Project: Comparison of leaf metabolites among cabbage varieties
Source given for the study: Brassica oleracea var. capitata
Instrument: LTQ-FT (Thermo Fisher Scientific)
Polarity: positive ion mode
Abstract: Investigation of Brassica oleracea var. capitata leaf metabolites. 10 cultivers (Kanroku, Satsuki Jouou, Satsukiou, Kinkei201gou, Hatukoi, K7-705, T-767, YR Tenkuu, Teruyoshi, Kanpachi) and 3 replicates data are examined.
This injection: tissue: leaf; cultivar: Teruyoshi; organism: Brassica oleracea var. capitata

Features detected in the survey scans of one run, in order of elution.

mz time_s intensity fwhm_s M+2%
241.074 1742 1.1e4 14 -
381.035 1744 3.1e4 60 -
378.017 1747 7.8e3 79 -
382.029 1751 2.6e4 12 -
726.325 1751 6.4e3 14 -
224.185 1753 2.1e4 42 -
1141.656 1756 1.2e4 32 -
626.278 1756 8.0e3 12 -
810.954 1758 8.6e3 111 -
1101.734 1760 9.4e3 28 -
391.284 1760 9.3e3 30 -
142.097 1760 7.8e3 14 -
811.440 1763 8.7e3 30 -
540.604 1765 1.4e4 72 -
381.035 1767 3.4e4 24 -
541.281 1767 2.5e4 90 -
223.533 1767 1.2e4 20 -
236.177 1767 6.3e3 16 -
382.029 1770 2.0e4 14 -
241.074 1770 1.5e4 28 -
239.212 1770 6.7e3 30 -
1124.600 1772 1.0e4 44 -
470.356 1777 3.0e4 209 -
249.206 1777 1.6e4 14 -
224.185 1777 1.6e4 6 -
1123.719 1777 6.8e3 38 -
142.097 1777 6.6e3 14 -
541.613 1779 1.0e4 18 -
142.097 1781 1.0e4 14 -
1133.740 1781 9.5e3 50 -
693.449 1781 7.9e3 12 -
380.041 1784 1.5e4 51 -
612.288 1784 1.3e4 40 -
223.528 1784 7.3e3 32 -
249.206 1786 2.0e4 30 -
235.185 1786 7.4e3 20 -
224.185 1788 1.5e4 30 -
381.027 1788 6.4e3 16 -
143.117 1790 7.6e3 20 -
611.263 1793 5.4e3 11 -
610.295 1795 1.4e4 20 -
1147.755 1795 1.2e4 46 -
1102.619 1795 1.1e4 90 -
207.159 1795 6.5e3 21 -
811.902 1798 1.2e4 45 -
469.339 1798 9.4e3 195 -
376.021 1800 5.1e3 35 -
143.118 1804 1.1e4 28 -
308.000 1809 1.8e4 12 -
223.532 1809 8.0e3 32 -
541.281 1812 2.5e4 25 -
434.201 1816 1.3e4 16 -
199.029 1816 1.2e4 30 -
811.439 1816 7.7e3 14 -
315.093 1818 1.0e4 41 -
308.000 1820 2.0e4 32 -
224.185 1820 1.7e4 14 -
142.097 1820 1.1e4 23 -
469.347 1820 9.8e3 33 -
1141.660 1820 7.8e3 14 -
195.087 1820 5.6e3 20 -
381.035 1825 2.6e4 23 -
309.997 1825 1.6e4 137 -
540.927 1825 1.0e4 36 -
612.289 1825 9.7e3 41 -
378.017 1825 6.2e3 41 -
810.452 1828 1.1e4 77 -
198.185 1832 1.2e4 78 -
1124.602 1832 9.4e3 32 -
810.954 1834 8.8e3 65 -
378.049 1834 5.2e3 16 -
579.269 1836 9.8e3 21 -
1120.648 1836 7.8e3 35 -
811.401 1839 2.7e4 24 -
224.185 1839 1.6e4 22 -
199.029 1839 1.0e4 31 -
810.334 1839 6.9e3 12 -
1123.718 1841 9.7e3 28 -
811.877 1841 7.8e3 40 -
382.029 1844 2.4e4 49 -
611.276 1844 6.1e3 12 -
241.074 1846 1.6e4 77 -
380.039 1846 1.4e4 14 -
611.214 1846 6.4e3 12 -
381.035 1848 3.2e4 12 -
1101.765 1848 7.2e3 12 -
223.533 1850 1.1e4 38 -
1118.764 1850 1.1e4 35 -
1133.741 1850 1.0e4 68 -
249.206 1853 2.1e4 42 -
1124.599 1853 1.3e4 21 -
640.287 1855 1.3e4 17 -
308.000 1858 1.5e4 10 -
142.097 1858 1.2e4 19 -
381.035 1861 3.1e4 21 -
811.440 1861 8.4e3 63 -
540.604 1863 1.2e4 27 -
693.447 1867 7.8e3 20 -
470.341 1869 4.8e3 18 -
308.000 1872 1.5e4 16 -
